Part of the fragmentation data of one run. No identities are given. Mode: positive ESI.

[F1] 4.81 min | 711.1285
**major** 317.0420 / 263.0113 / 225.0650 / 207.0548
**moderate** 505.0894 / 436.1087 / 299.0395 / 281.0641 / 281.0219 / 273.0532 / 255.0500 / 237.0337 / 226.0703 / 120.0862

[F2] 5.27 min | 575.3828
**major** 289.1988 / 288.1954 / 270.1827
**moderate** 570.3278 / 445.2876 / 402.9146 / 376.7707 / 333.9912 / 290.2139 / 287.1823 / 286.1808 / 271.1883 / 252.1705 / 251.1520

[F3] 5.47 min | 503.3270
**major** 260.1634 / 244.1692
**moderate** 286.8895 / 261.1658 / 247.0485 / 245.1698 / 244.2143 / 244.1296 / 242.1520 / 163.0858 / 128.0339 / 123.1245
**minor** 305.0293 / 156.1322

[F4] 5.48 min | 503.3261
**major** 260.1644 / 244.1700
**moderate** 261.1668 / 245.1717
**minor** 262.1670 / 159.0696

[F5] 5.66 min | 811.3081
**major** 426.1381 / 425.1375
**moderate** 654.9299 / 626.8608 / 427.1421 / 409.1622 / 359.2144 / 354.8814 / 341.0289 / 337.2328 / 275.0153 / 242.1800 / 184.0750 / 163.0554

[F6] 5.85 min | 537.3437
**major** 280.1647
**moderate** 475.1473 / 453.1786 / 348.2204 / 348.1759 / 327.2465 / 306.8613 / 298.1844 / 294.0920 / 281.1661 / 275.1944 / 224.0991 / 149.1017 / 140.1124

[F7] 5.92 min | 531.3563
**major** 274.1807
**moderate** 478.4684 / 380.1043 / 355.0384 / 333.1636 / 294.2764 / 275.1817 / 272.2300 / 270.1841 / 258.1892 / 256.1750 / 201.0860 / 179.1541 / 130.0662

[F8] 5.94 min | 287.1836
**major** 184.0773 / 175.0627 / 173.0829 / 172.0752 / 159.0672 / 158.0607
**moderate** 210.0872 / 198.0883 / 186.0553 / 183.0696 / 176.0722 / 147.0612 / 131.0700 / 130.0639

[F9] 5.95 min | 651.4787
**major** 337.2342
**moderate** 339.2366 / 338.2404 / 319.2254
**minor** 455.1531 / 414.2009 / 413.1618 / 371.0167 / 340.2470 / 305.3104 / 236.1941 / 198.0558 / 195.0266 / 184.0696

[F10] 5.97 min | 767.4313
**major** 454.1936 / 453.1868
**moderate** 547.7958 / 507.2109 / 472.1015 / 468.3513 / 414.0993 / 355.0565 / 336.2215 / 333.1993 / 319.2373 / 165.9385 / 142.1337 / 140.9630

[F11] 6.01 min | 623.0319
**major** 623.0329 / 540.0035
**moderate** 558.0162 / 541.0056 / 478.9904 / 477.9915 / 475.9949 / 415.9765 / 393.9731 / 354.9385 / 351.9580 / 291.9417 / 269.9437 / 247.9334

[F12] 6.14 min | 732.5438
**major** 437.1945 / 117.0920
**moderate** 438.1939 / 349.9295 / 320.1124 / 315.2478 / 292.2104 / 291.2190 / 233.1797 / 184.0720 / 175.1323 / 165.9440 / 101.0954 / 87.0425

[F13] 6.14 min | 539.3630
**major** 270.1852
**moderate** 389.1216 / 371.1244 / 273.2060 / 272.1996 / 272.0334 / 271.1899 / 270.2178 / 268.1674 / 214.0990 / 211.1164 / 185.0880 / 138.8894 / 125.0777

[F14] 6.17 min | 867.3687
**major** 453.1681
**moderate** 680.8981 / 496.2455 / 456.1678 / 454.1745 / 451.1662 / 437.1968 / 418.2204 / 415.9956 / 311.2590 / 288.9878 / 247.0473 / 188.9619 / 140.9587

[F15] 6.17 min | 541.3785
**major** 272.2001 / 270.1833
**moderate** 414.0477 / 310.2174 / 286.1811 / 284.2001 / 273.2002 / 271.1866 / 270.2231 / 195.0407 / 184.1076 / 160.0765 / 155.0116 / 145.8311

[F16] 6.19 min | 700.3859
**major** 286.1808 / 284.2004
**moderate** 438.1995 / 437.1933 / 379.2301 / 363.0160 / 288.1952 / 287.1862 / 285.2039 / 270.1833 / 268.2666 / 207.7763 / 186.0845 / 119.0885

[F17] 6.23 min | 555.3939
**major** 284.2007 / 272.2010
**moderate** 285.2045 / 273.2033 / 271.1867 / 270.1851
**minor** 288.1960 / 286.2052 / 286.1819

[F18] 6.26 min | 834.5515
**major** 294.1824 / 292.1667
**moderate** 295.1865 / 293.1686 / 289.1974 / 288.1948 / 273.2032 / 272.2001
**minor** 565.3761

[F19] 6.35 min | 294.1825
**major** 198.0945 / 184.0765 / 183.0691 / 159.0684
**moderate** 210.0914 / 199.0952 / 196.0736 / 185.0813 / 172.0771 / 159.0955 / 158.0636 / 139.1120 / 132.0575 / 130.0662

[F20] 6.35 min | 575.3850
**major** 288.1933
**moderate** 417.9273 / 363.2743 / 327.1246 / 313.2732 / 306.1854 / 300.1950 / 294.1843 / 285.1832 / 274.7217 / 273.9809 / 272.1923 / 272.0201 / 261.1627

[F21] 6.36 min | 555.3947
**major** 288.1923 / 285.2020 / 284.1987 / 272.2017 / 271.1869 / 270.1841
**moderate** 289.1989 / 277.0330 / 246.1775 / 197.0780 / 141.0199 / 133.0807 / 123.9530 / 86.9108

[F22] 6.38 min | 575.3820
**major** 288.1959
**moderate** 432.1062 / 314.2794 / 313.2718 / 289.2010 / 288.1433 / 280.1917 / 253.0995 / 196.7906 / 179.1487 / 133.0828 / 132.1008 / 130.9996 / 108.0919

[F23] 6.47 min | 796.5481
**major** 796.5475 / 451.1750
**moderate** 743.2147 / 711.0496 / 695.1525 / 663.0989 / 513.3544 / 502.2187 / 494.2453 / 452.1690 / 432.1847 / 345.0526 / 118.0905 / 117.0968

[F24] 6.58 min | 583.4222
**major** 298.2157 / 284.2010
**moderate** 539.0340 / 401.4119 / 371.1700 / 299.2167 / 287.2197 / 286.2155 / 285.2007 / 270.1860 / 244.1761 / 228.1286 / 172.0747 / 95.0873

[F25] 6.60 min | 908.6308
**major** 314.2119 / 298.2159
**moderate** 315.2174 / 301.2224 / 300.2173 / 299.2188 / 296.2014
**minor** 570.8650 / 318.1804 / 314.2550 / 269.9097 / 264.3088 / 208.0687 / 186.0899

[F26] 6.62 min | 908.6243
**major** 314.2100 / 299.2197 / 298.2162
**moderate** 320.1962 / 316.2189 / 315.2148 / 312.1984 / 300.2210 / 297.2017 / 296.2011 / 277.0627 / 239.0869 / 162.0769 / 136.9123

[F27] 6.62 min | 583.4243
**major** 298.2165 / 286.2158 / 284.1991
**moderate** 315.2017 / 314.2047 / 300.2218 / 299.2210 / 296.2006 / 292.9752 / 287.2214 / 285.2037 / 270.1802 / 199.0615 / 59.9750

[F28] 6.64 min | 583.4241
**major** 299.2192 / 298.2161 / 286.2156
**moderate** 300.2267 / 298.2654 / 297.2046 / 296.1978 / 287.2192 / 285.2016 / 284.1996
**minor** 320.2043 / 251.2747 / 250.0819 / 183.1026

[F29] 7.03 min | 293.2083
**major** 185.0822 / 184.0765 / 172.0767 / 159.0667
**moderate** 198.0913 / 188.0909 / 188.0609 / 186.0926 / 181.2273 / 178.0647 / 174.0976 / 146.0951 / 131.0019 / 115.0600

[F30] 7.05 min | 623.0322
**major** 623.0310 / 540.0059 / 477.9903
**moderate** 558.0132 / 475.9905 / 455.9893 / 415.9701 / 413.9753 / 324.2336 / 322.2099 / 300.2291 / 298.2143 / 227.9845 / 125.9899

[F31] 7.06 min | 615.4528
**major** 317.2304 / 316.2253 / 300.2314 / 298.2155
**moderate** 527.0007 / 523.1289 / 372.0435 / 355.0742 / 320.1897 / 319.2308 / 307.0809 / 301.2375 / 299.2216 / 298.2547

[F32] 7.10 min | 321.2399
**major** 210.0913 / 199.0970 / 198.0918 / 196.0757 / 184.0768 / 183.0675 / 172.0748 / 159.0692
**moderate** 212.1059 / 211.1005 / 185.0857 / 182.0986 / 177.0446 / 160.0725

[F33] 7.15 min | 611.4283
**major** 318.2119 / 317.2078
**moderate** 321.2364 / 316.2272 / 315.2004 / 315.1575
**minor** 425.3970 / 375.2141 / 320.2059 / 314.2146 / 313.3519 / 299.2253 / 194.0786 / 104.8655

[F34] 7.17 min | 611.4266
**major** 317.2087
**moderate** 593.3865 / 321.2368 / 319.2216 / 318.2122 / 317.2603 / 316.2283 / 315.1890 / 310.2383 / 300.2340 / 286.1695 / 194.0037 / 178.1286 / 165.1486

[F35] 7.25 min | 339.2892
**major** 175.0626 / 172.0751 / 159.0686
**moderate** 324.2314 / 240.1377 / 212.1052 / 200.1038 / 198.0920 / 188.0710 / 184.0783 / 162.0555 / 158.0621 / 144.0473 / 130.0684

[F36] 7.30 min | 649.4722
**major** 326.2483 / 324.2323
**moderate** 327.2515 / 326.2997 / 325.2364
**minor** 473.2352 / 426.1853 / 349.2285 / 343.2513 / 325.3178 / 320.2299 / 234.1490 / 171.1363 / 160.0715

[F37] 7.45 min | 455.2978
**major** 455.2978 / 267.1569
**moderate** 339.2868 / 271.0830 / 264.2826 / 253.0553 / 244.8970 / 211.1297 / 202.1131 / 137.1191 / 128.9847 / 121.0619 / 118.0840 / 84.0784

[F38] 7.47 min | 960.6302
**major** 455.2971
**moderate** 528.3203 / 527.3182 / 456.3001
**minor** 668.1942 / 667.1863 / 529.3190 / 457.3039

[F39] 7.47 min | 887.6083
**major** 456.2973 / 455.2969
**moderate** 704.6457 / 592.3218 / 592.2234 / 561.2219 / 527.3116 / 490.2545 / 457.3043 / 410.3589 / 349.2827 / 225.0737 / 222.8930 / 184.1049

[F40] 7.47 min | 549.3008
**major** 379.1707
**moderate** 492.4004 / 380.1745 / 379.7558 / 296.3502 / 292.2409 / 291.2970 / 235.0196 / 233.1092 / 223.0978 / 177.1113 / 124.1080 / 104.9936 / 92.0608

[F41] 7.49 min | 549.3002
**major** 380.1711 / 379.1684
**moderate** 549.3010 / 405.0563 / 397.1974 / 362.2625 / 234.1177 / 233.1103 / 212.0994 / 203.1291 / 175.1169 / 140.0700 / 135.1154 / 104.9911

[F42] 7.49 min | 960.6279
**major** 527.3172 / 456.2994 / 455.2984
**moderate** 669.1682 / 667.1765 / 665.1944 / 663.1886 / 528.3196 / 513.7240 / 466.7015 / 457.3058 / 367.1444 / 295.1808 / 189.1496

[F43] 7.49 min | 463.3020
**major** 463.3041
**moderate** 377.1832 / 357.8682 / 318.2122 / 313.2108 / 283.2580 / 249.1086 / 215.0830 / 182.0874 / 166.0873 / 156.0800 / 137.1355 / 127.0304 / 110.0704

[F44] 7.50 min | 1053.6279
**major** 550.3021 / 549.3007
**moderate** 868.5259 / 797.6598 / 565.2763 / 551.3146 / 549.3843 / 527.3236 / 455.2762 / 405.3324 / 379.1700 / 204.0992 / 159.0944 / 121.1013

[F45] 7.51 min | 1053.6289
**major** 550.3029 / 549.2991
**moderate** 724.4104 / 701.4343 / 701.3993 / 567.3972 / 565.2874 / 553.3184 / 549.4130 / 527.3254 / 511.3246 / 456.3281 / 455.2909 / 379.1161

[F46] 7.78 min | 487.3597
**major** 487.3611
**moderate** 417.3102 / 395.1521 / 391.0453 / 340.3500 / 335.2133 / 334.1260 / 279.0717 / 276.6925 / 247.1017 / 232.1093 / 211.1193 / 123.1135 / 115.0452

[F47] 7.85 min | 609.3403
**major** 609.3414
**moderate** 607.3236 / 482.3244 / 293.2067 / 286.9501 / 249.1275 / 227.1420 / 211.0701 / 184.0742 / 178.1281 / 154.9002 / 129.0526 / 109.0987 / 104.1075

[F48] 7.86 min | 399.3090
**major** 399.3036
**moderate** 337.3566 / 327.1175 / 288.2953 / 281.1109 / 273.0736 / 242.0778 / 195.1183 / 172.0996 / 163.1416 / 123.1179 / 121.1014 / 97.0376 / 64.9640

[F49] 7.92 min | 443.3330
**major** 443.3359
**moderate** 440.4213 / 340.3174 / 283.2569 / 253.1786 / 220.0794 / 215.1355 / 186.1495 / 179.1518 / 153.1043 / 145.0543 / 124.1190 / 119.0876 / 100.0487

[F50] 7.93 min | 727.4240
**major** 727.4214 / 435.3057 / 315.1064
**moderate** 725.6265 / 685.4423 / 605.5458 / 581.3599 / 531.2819 / 531.2122 / 436.3096 / 343.2434 / 333.1139 / 184.0769 / 104.0710

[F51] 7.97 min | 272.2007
**major** 272.2006 / 184.0746 / 175.0631 / 172.0749 / 159.0662 / 147.0667
**moderate** 210.0692 / 189.0808 / 186.0566 / 185.0829 / 174.0532 / 146.0629 / 133.0523 / 119.0734

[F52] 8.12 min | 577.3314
**major** 577.3303 / 407.1999 / 380.1710 / 379.1676
**moderate** 575.4072 / 408.2026 / 382.2234 / 266.2805 / 252.0855 / 233.1171 / 215.1021 / 211.1366 / 184.0779 / 149.0168

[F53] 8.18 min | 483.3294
**major** 483.3294
**moderate** 481.4304 / 452.1985 / 416.2593 / 307.2347 / 295.1881 / 281.3012 / 245.2212 / 240.1889 / 237.0966 / 226.1782 / 175.2171 / 169.0958 / 129.0098

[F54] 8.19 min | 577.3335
**major** 379.1713
**moderate** 577.3261 / 519.2615 / 409.2404 / 408.2031 / 407.2008 / 402.1934 / 381.1752 / 380.1802 / 261.1407 / 243.1338 / 235.1173 / 233.1093 / 104.9911

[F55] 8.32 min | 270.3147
**major** 184.0764 / 175.0649 / 172.0773 / 159.0676
**moderate** 234.0177 / 223.0826 / 188.0676 / 187.0917 / 185.0842 / 176.1230 / 173.0808 / 156.0625 / 148.0719 / 130.0654

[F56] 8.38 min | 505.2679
**major** 136.0518
**moderate** 502.3749 / 263.0530 / 242.0901 / 218.1300 / 139.1542 / 139.0510 / 138.0518 / 137.0750 / 124.1135 / 123.1146 / 121.0992 / 112.0859 / 109.1028

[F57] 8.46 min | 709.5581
**major** 379.2797 / 353.2661
**moderate** 559.1743 / 412.4305 / 380.2870 / 377.3011 / 355.2718 / 354.3199 / 354.2701 / 349.2089 / 341.0465 / 264.2664 / 193.8346 / 184.0715

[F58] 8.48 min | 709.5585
**major** 380.2820 / 379.2817 / 353.2676
**moderate** 707.5450 / 487.2920 / 354.2690 / 349.2639 / 349.2081 / 336.1418 / 325.2612 / 252.0633 / 248.2058 / 245.1181 / 145.0662

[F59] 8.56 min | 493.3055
**major** 213.0674
**moderate** 441.2620 / 440.1436 / 307.1057 / 251.0484 / 245.2304 / 245.1775 / 214.0690 / 163.1478 / 135.1410 / 124.1214 / 119.0851 / 109.0997 / 95.0894

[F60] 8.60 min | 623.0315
**major** 623.0269 / 558.0157 / 540.0071 / 477.9843
**moderate** 475.9910 / 415.9713 / 411.9823 / 395.9682 / 393.9689 / 378.9613 / 373.9704 / 349.9700 / 264.2661 / 184.0777

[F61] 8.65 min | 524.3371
**major** 289.1978 / 288.1971
**moderate** 521.4117 / 383.3451 / 334.2128 / 290.2032 / 230.9384 / 209.0704 / 183.2130 / 172.0734 / 170.1181 / 167.1418 / 159.1144 / 132.9842

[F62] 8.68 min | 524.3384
**major** 288.1952
**moderate** 501.8177 / 489.3564 / 289.1953 / 287.8969 / 242.1425 / 241.8116 / 216.1834 / 210.8678 / 197.0779 / 195.1376 / 155.0114 / 128.9532 / 97.0708

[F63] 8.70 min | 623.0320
**major** 623.0314 / 558.0131 / 540.0031 / 477.9919 / 475.9945
**moderate** 457.9779 / 455.9898 / 413.9762 / 393.9675 / 331.9534 / 291.9450 / 267.9395 / 264.2674 / 186.0762

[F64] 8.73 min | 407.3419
**major** 407.3391
**moderate** 323.2817 / 265.2726 / 265.1917 / 264.2697 / 255.9983 / 205.2026 / 195.0970 / 187.0891 / 184.1209 / 184.0750 / 158.1031 / 125.0030 / 86.0955

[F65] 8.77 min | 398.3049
**major** 398.3058
**moderate** 335.7260 / 300.1889 / 288.1969 / 184.0747 / 183.0648 / 175.0650 / 160.0724 / 159.0660 / 141.0693 / 129.0524 / 124.9952 / 120.0404 / 117.0945

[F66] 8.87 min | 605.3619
**major** 407.2033
**moderate** 605.3575 / 603.4294 / 567.9756 / 474.8918 / 423.3779 / 408.1941 / 334.3144 / 322.1565 / 286.1893 / 256.2572 / 175.0351 / 167.1520 / 132.0985

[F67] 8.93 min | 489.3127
**major** 489.3119
**moderate** 486.2357 / 475.2914 / 307.1093 / 292.2954 / 247.2956 / 214.1369 / 214.0612 / 186.0575 / 163.1418 / 152.0315 / 149.1384 / 139.0729 / 108.0465

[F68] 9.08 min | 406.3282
**major** 388.3172 / 382.3470 / 360.3240 / 343.8826 / 250.8714 / 250.1729 / 221.0769 / 192.1361 / 184.0733 / 182.0790 / 175.1376 / 107.0855 / 89.0042 / 86.0990

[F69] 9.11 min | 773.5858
**major** 773.5845 / 184.0732
**moderate** 770.6122 / 755.6398 / 710.5156 / 574.5436 / 566.5564 / 264.2705 / 252.2973 / 219.1731 / 155.0191 / 123.9775 / 110.0706 / 87.0463

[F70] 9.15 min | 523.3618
**major** 481.2464
**moderate** 523.3648 / 521.3877 / 506.4474 / 505.3654 / 482.2585 / 481.3331 / 481.2998 / 426.1855 / 369.3729 / 366.3076 / 302.2173 / 157.1002 / 122.1077

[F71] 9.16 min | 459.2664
**major** 403.2022 / 347.1391 / 291.0789
**moderate** 404.2065 / 367.1866 / 348.1396 / 341.3041 / 292.0849 / 257.2144 / 228.1078 / 173.1208 / 170.0924 / 97.1027 / 81.0747

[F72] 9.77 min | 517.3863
**major** 515.3557 / 301.2130 / 239.1618
**moderate** 515.4296 / 361.2129 / 302.2200 / 293.1693 / 281.0527 / 249.0804 / 158.1631 / 147.1278 / 124.0881 / 120.0907 / 95.0854

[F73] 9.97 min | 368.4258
**major** 368.4237
**moderate** 366.3033 / 352.1043 / 351.2469 / 340.1006 / 324.3280 / 323.2497 / 252.1676 / 200.1091 / 189.0738 / 184.0698 / 182.0795 / 175.0627 / 174.0523

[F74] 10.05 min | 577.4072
**major** 577.4056 / 407.2740
**moderate** 575.4846 / 575.4040 / 536.3121 / 535.3371 / 409.3124 / 408.2784 / 393.1590 / 389.2713 / 381.2576 / 363.2546 / 191.0964 / 101.0594

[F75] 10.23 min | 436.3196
**major** 436.3173
**moderate** 434.3751 / 347.2405 / 305.2501 / 295.9757 / 279.1432 / 230.0035 / 223.1174 / 210.9940 / 200.0715 / 197.0751 / 196.9766 / 164.9791 / 139.1066

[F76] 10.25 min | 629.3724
**major** 629.3725
**moderate** 569.4773 / 446.3696 / 378.1797 / 362.2579 / 285.0131 / 237.2273 / 234.1725 / 166.0960 / 131.0813 / 119.0904 / 117.0879 / 87.0459 / 86.0990

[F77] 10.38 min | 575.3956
**major** 363.1696 / 307.1098
**moderate** 573.4892 / 573.3641 / 475.2980 / 420.2391 / 419.2334 / 391.2805 / 364.1797 / 363.1291 / 360.0786 / 347.1381 / 274.9851 / 251.0470

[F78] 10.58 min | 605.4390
**major** 605.4380 / 407.2739
**moderate** 603.4551 / 603.4030 / 561.4138 / 435.3063 / 417.3117 / 408.2836 / 391.2773 / 241.1998 / 237.1510 / 219.1392 / 167.0826 / 146.0263

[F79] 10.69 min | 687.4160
**major** 687.4167 / 685.4334
**moderate** 655.5901 / 549.4815 / 424.2864 / 418.2480 / 319.2091 / 258.1686 / 184.0668 / 176.1494 / 165.1279 / 153.0451 / 131.0746 / 101.0613

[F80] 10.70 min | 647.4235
**major** 647.4220 / 264.2667
**moderate** 645.5435 / 645.4800 / 591.3488 / 465.2122 / 389.3484 / 311.2505 / 282.2741 / 262.2474 / 261.1733 / 250.2474 / 183.0999 / 137.9585

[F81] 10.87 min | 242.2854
**major** 172.0761 / 159.0682
**moderate** 215.1042 / 202.0744 / 201.1084 / 200.0602 / 184.0756 / 180.0685 / 179.0602 / 175.0780 / 173.0926 / 166.0520 / 160.1020 / 120.0431

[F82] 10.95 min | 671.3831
**major** 671.3832
**moderate** 669.5325 / 669.4151 / 570.3941 / 553.3870 / 354.9070 / 313.1805 / 307.1087 / 286.1793 / 273.0996 / 237.1236 / 142.1196 / 133.0965 / 87.0424

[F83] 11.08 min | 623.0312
**major** 623.0357 / 558.0179 / 540.0034 / 477.9971 / 393.9807
**moderate** 621.5101 / 620.3695 / 539.3945 / 476.0010 / 455.9955 / 265.2643 / 264.2737 / 232.9186 / 193.1685

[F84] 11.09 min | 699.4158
**major** 699.4164
**moderate** 184.0721
**minor** 697.5287 / 682.5544 / 603.5267 / 560.5151 / 538.4340 / 369.6854 / 283.2679 / 264.2675 / 250.2487 / 247.2452 / 235.1260 / 203.1290

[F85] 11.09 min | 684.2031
**major** 430.0906 / 429.0884 / 359.0289 / 356.0708 / 355.0682 / 341.0193 / 299.0605 / 239.0934 / 221.0849
**moderate** 418.9945 / 285.0084 / 225.0430 / 207.0302 / 149.0444

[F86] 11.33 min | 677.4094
**major** 677.4071
**moderate** 675.5626 / 673.5706 / 619.4960 / 616.4946 / 589.4800 / 565.3104 / 496.2583 / 396.3579 / 334.2311 / 320.8736 / 172.0787 / 123.1222 / 82.9432

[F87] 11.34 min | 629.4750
**major** 629.4747
**moderate** 627.3572 / 598.5248 / 587.4338 / 571.3920 / 512.3822 / 335.2750 / 284.2659 / 283.9610 / 264.2704 / 243.1180 / 197.1198 / 96.0804 / 87.0449

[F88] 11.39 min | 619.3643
**major** 619.3646 / 616.6017 / 558.0174 / 540.0125 / 475.9950
**moderate** 573.3596 / 477.9920 / 413.9845 / 411.9758 / 294.3064 / 290.9536 / 264.3145 / 264.2633 / 199.1676

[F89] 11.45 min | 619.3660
**major** 619.3673 / 617.4659 / 540.0071
**moderate** 616.4413 / 574.3839 / 573.4696 / 573.3448 / 558.0259 / 515.3195 / 489.8926 / 476.9992 / 469.3156 / 331.9632 / 289.9409

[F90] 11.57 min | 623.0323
**major** 623.0305 / 619.4515 / 619.3649 / 608.3845 / 607.3901 / 551.3363 / 455.0427 / 399.2442
**moderate** 621.4852 / 620.4661 / 619.5935 / 604.5872 / 540.0059 / 518.0629

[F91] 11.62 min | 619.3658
**major** 619.3665 / 617.3652 / 616.5928 / 558.0148 / 539.9995 / 477.9859 / 476.0041 / 413.9775
**moderate** 574.3568 / 559.5021 / 353.9459 / 351.9666 / 292.0032 / 291.9353

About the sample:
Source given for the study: Homo sapiens
Acquired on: maXis
Preparation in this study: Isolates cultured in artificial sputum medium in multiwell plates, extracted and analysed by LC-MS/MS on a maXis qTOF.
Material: culture
Medium: artificial sputum medium
Study: CF Strains ASM Media
Keywords: Cystic Fibrosis, isolates, pathogen
